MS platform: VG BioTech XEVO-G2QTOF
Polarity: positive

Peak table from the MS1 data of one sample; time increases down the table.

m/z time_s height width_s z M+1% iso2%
761.140 330 4.2e2 1 - - -
763.135 331 5.8e2 1 - - -
1249.309 331 4.3e2 1 - - -
569.214 331 3.1e2 1 - - -
763.120 331 5.9e2 1 - - -
628.163 331 3.9e2 1 - - -
593.169 331 5.3e2 1 - - -
761.127 331 5.0e2 1 - - -
628.173 332 3.5e2 1 - - -
547.204 332 6.4e2 1 - - -
591.169 332 3.1e2 1 - - -
1054.391 332 4.1e2 1 1 23 -
622.206 332 3.3e2 1 - - -
1171.355 332 6.4e2 1 - - -
1053.358 332 3.8e2 1 - - -
586.233 332 4.0e2 2 - - -
609.159 332 3.3e2 1 - - -
1154.338 332 3.3e2 2 - - -
568.220 332 6.1e2 1 - - -
1170.351 332 8.5e2 3 - - -
568.202 332 3.8e2 1 - - -
511.187 333 5.9e2 1 - - -
499.193 333 6.6e2 2 - - -
511.202 333 3.6e2 1 - - -
1251.300 333 5.7e2 2 1 55 -
195.137 333 3.1e2 2 - - -
628.163 333 5.6e2 2 - - -
764.140 333 3.7e2 1 - - -
500.205 333 3.5e2 1 - - -
1053.376 333 8.0e2 1 1 48 -
630.271 333 4.6e2 1 - - -
765.122 333 4.3e2 2 - - -
622.203 333 4.3e2 1 - - -
761.122 333 4.2e2 1 - - -
586.223 333 3.8e2 4 - - -
1251.345 333 4.8e2 1 - - -
667.193 334 8.1e2 3 - - -
568.217 334 6.6e2 3 1 41 -
547.203 334 5.7e2 1 - - -
481.227 334 3.9e2 1 - - -
579.187 334 3.5e2 2 - - -
1154.351 334 3.3e2 1 - - -
499.191 334 5.8e2 2 - - -
1171.365 334 4.5e2 1 - - -
628.173 334 3.7e2 1 - - -
1170.389 334 3.8e2 1 - - -
565.218 334 4.5e2 0 - - -
1071.374 334 3.2e2 1 - - -
761.132 334 5.8e2 1 1 38 -
579.198 334 3.4e2 1 - - -
1250.333 335 4.9e2 1 - - -
500.199 335 4.1e2 1 - - -
565.208 335 5.0e2 0 - - -
628.164 335 4.6e2 1 - - -
621.195 335 5.9e2 1 - - -
1153.359 335 4.9e2 1 - - -
530.201 335 3.3e2 3 - - -
1250.312 335 3.4e2 0 - - -
1249.300 336 3.7e2 1 - - -
609.159 336 3.6e2 2 - - -
466.195 336 3.5e2 1 - - -
565.214 336 5.0e2 2 - - -
499.203 336 3.9e2 2 - - -
130.966 336 5.1e2 7 - - -
466.204 336 3.1e2 1 - - -
511.199 337 8.0e2 3 - - -
158.004 337 3.8e2 1 - - -
139.113 337 3.1e2 0 - - -
530.214 337 3.2e2 1 - - -
212.166 337 4.7e2 2 - - -
511.191 338 5.6e2 1 - - -
509.169 338 3.2e2 1 - - -
110.020 338 6.2e2 3 - - -
565.212 338 3.1e2 2 - - -
546.219 338 3.0e2 1 - - -
186.959 338 3.7e2 1 - - -
158.000 338 4.2e2 1 - - -
545.196 338 4.5e2 1 - - -
545.211 339 5.1e2 1 - - -
511.188 339 4.8e2 1 - - -
154.992 339 3.1e2 2 - - -
607.164 339 3.7e2 1 - - -
171.992 339 3.5e2 1 - - -
1289.509 339 3.4e2 1 - - -
607.142 340 6.5e2 1 - - -
625.154 340 6.7e2 1 - - -
169.979 340 4.2e2 1 - - -
589.267 340 3.4e2 1 - - -
186.956 340 4.1e2 2 - - -
139.112 340 3.7e2 3 - - -
625.166 340 6.8e2 1 - - -
169.977 340 4.0e2 2 - - -
128.951 341 4.2e2 2 - - -
111.521 341 3.2e2 1 - - -
512.204 341 4.9e2 1 - - -
139.114 341 3.4e2 1 - - -
512.191 341 3.8e2 1 - - -
607.142 342 3.2e2 1 - - -
463.179 342 7.8e2 1 - - -
545.230 342 3.8e2 1 - - -
